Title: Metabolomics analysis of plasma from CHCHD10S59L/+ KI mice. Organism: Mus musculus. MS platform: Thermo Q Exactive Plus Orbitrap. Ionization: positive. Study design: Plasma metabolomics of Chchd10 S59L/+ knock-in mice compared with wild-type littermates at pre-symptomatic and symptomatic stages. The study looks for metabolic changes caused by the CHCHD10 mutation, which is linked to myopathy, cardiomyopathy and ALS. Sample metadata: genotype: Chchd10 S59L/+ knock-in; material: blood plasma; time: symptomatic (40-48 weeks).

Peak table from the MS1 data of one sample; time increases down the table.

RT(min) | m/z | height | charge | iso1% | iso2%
1.24 | 489.306 | 1.1e6 | - | - | -
1.24 | 195.175 | 9.9e5 | - | - | -
1.24 | 151.076 | 9.9e5 | - | - | -
1.24 | 112.076 | 9.7e5 | - | - | -
1.24 | 415.323 | 9.4e5 | - | - | -
1.24 | 331.131 | 7.6e5 | - | - | -
1.24 | 161.096 | 5.7e5 | - | - | -
1.25 | 253.253 | 2.0e6 | - | - | -
1.25 | 308.296 | 1.2e6 | - | - | -
1.25 | 167.143 | 1.1e6 | - | - | -
1.25 | 80.050 | 9.6e5 | - | - | -
1.25 | 179.180 | 9.4e5 | - | - | -
1.25 | 338.270 | 9.3e5 | - | - | -
1.25 | 69.069 | 8.8e5 | - | - | -
1.25 | 491.458 | 8.6e5 | - | - | -
1.25 | 319.285 | 1.6e6 | - | - | -
1.25 | 300.254 | 1.3e6 | - | - | -
1.25 | 389.198 | 9.9e5 | - | - | -
1.25 | 72.285 | 9.1e5 | - | - | -
1.25 | 120.089 | 6.4e5 | - | - | -
1.25 | 445.263 | 1.7e6 | - | - | -
1.25 | 283.247 | 1.7e6 | - | - | -
1.25 | 151.112 | 1.7e6 | - | - | -
1.25 | 266.249 | 1.4e6 | - | - | -
1.25 | 682.445 | 1.4e6 | - | - | -
1.25 | 111.117 | 1.0e6 | - | - | -
1.25 | 249.106 | 1.0e6 | - | - | -
1.25 | 518.324 | 8.9e5 | - | - | -
1.25 | 357.207 | 7.0e5 | - | - | -
1.25 | 353.105 | 6.9e5 | - | - | -
1.26 | 512.417 | 1.4e6 | - | - | -
1.26 | 265.217 | 1.3e6 | - | - | -
1.26 | 336.312 | 1.2e6 | - | - | -
1.26 | 71.086 | 1.1e6 | - | - | -
1.26 | 209.137 | 9.9e5 | - | - | -
1.26 | 391.343 | 9.7e5 | - | - | -
1.26 | 326.270 | 8.5e5 | - | - | -
1.26 | 405.193 | 8.3e5 | - | - | -
1.26 | 438.395 | 6.7e5 | - | - | -
1.26 | 397.296 | 5.9e5 | - | - | -
1.26 | 219.211 | 1.1e6 | - | - | -
1.26 | 264.233 | 1.0e6 | - | - | -
1.26 | 316.225 | 9.7e5 | - | - | -
1.26 | 121.065 | 9.4e5 | - | - | -
1.26 | 322.275 | 9.0e5 | - | - | -
1.26 | 61.041 | 7.2e5 | - | - | -
1.26 | 225.197 | 7.0e5 | - | - | -
1.27 | 125.016 | 1.7e6 | - | - | -
1.27 | 141.128 | 1.7e6 | - | - | -
1.27 | 234.230 | 1.5e6 | - | - | -
1.27 | 266.095 | 1.1e6 | - | - | -
1.27 | 408.369 | 1.1e6 | - | - | -
1.27 | 591.511 | 1.0e6 | - | - | -
1.27 | 158.154 | 9.3e5 | - | - | -
1.27 | 225.222 | 9.2e5 | - | - | -
1.27 | 179.063 | 7.5e5 | - | - | -
1.27 | 192.139 | 6.9e5 | - | - | -
1.27 | 605.491 | 5.2e5 | - | - | -
1.27 | 257.191 | 4.3e5 | - | - | -
1.27 | 146.060 | 1.7e6 | - | - | -
1.27 | 79.055 | 1.4e6 | - | - | -
1.27 | 294.128 | 1.3e6 | - | - | -
1.27 | 165.164 | 1.0e6 | - | - | -
1.27 | 378.162 | 9.8e5 | - | - | -
1.27 | 503.305 | 9.5e5 | - | - | -
1.27 | 151.097 | 9.3e5 | - | - | -
1.27 | 244.215 | 8.8e5 | - | - | -
1.27 | 340.249 | 8.7e5 | - | - | -
1.27 | 306.243 | 8.7e5 | - | - | -
1.27 | 288.114 | 8.0e5 | - | - | -
1.27 | 308.259 | 7.3e5 | - | - | -
1.27 | 189.164 | 6.9e5 | - | - | -
1.27 | 265.245 | 6.8e5 | - | - | -
1.27 | 226.081 | 6.1e5 | - | - | -
1.27 | 129.070 | 5.3e5 | - | - | -
1.28 | 224.084 | 1.7e6 | - | - | -
1.28 | 308.280 | 1.2e6 | - | - | -
1.28 | 352.249 | 6.5e5 | - | - | -
1.28 | 217.196 | 6.5e5 | - | - | -
1.28 | 111.045 | 6.2e5 | - | - | -
1.28 | 380.318 | 5.2e5 | - | - | -
1.28 | 332.221 | 1.6e6 | - | - | -
1.28 | 272.259 | 1.5e6 | - | - | -
1.28 | 300.290 | 1.4e6 | - | - | -
1.28 | 191.180 | 1.4e6 | - | - | -
1.28 | 247.206 | 1.2e6 | - | - | -
1.28 | 151.148 | 1.2e6 | - | - | -
1.28 | 271.227 | 9.4e5 | - | - | -
1.28 | 314.233 | 8.0e5 | - | - | -
1.28 | 327.301 | 7.9e5 | - | - | -
1.28 | 362.167 | 7.8e5 | - | - | -
1.28 | 400.234 | 6.8e5 | - | - | -
1.28 | 322.158 | 6.0e5 | - | - | -
1.28 | 368.280 | 5.5e5 | - | - | -
1.29 | 253.217 | 1.9e6 | - | - | -
1.29 | 433.380 | 1.5e6 | - | - | -
1.29 | 298.238 | 1.3e6 | - | - | -
1.29 | 276.205 | 1.1e6 | - | - | -
1.29 | 224.201 | 1.1e6 | - | - | -
1.29 | 403.216 | 1.0e6 | - | - | -
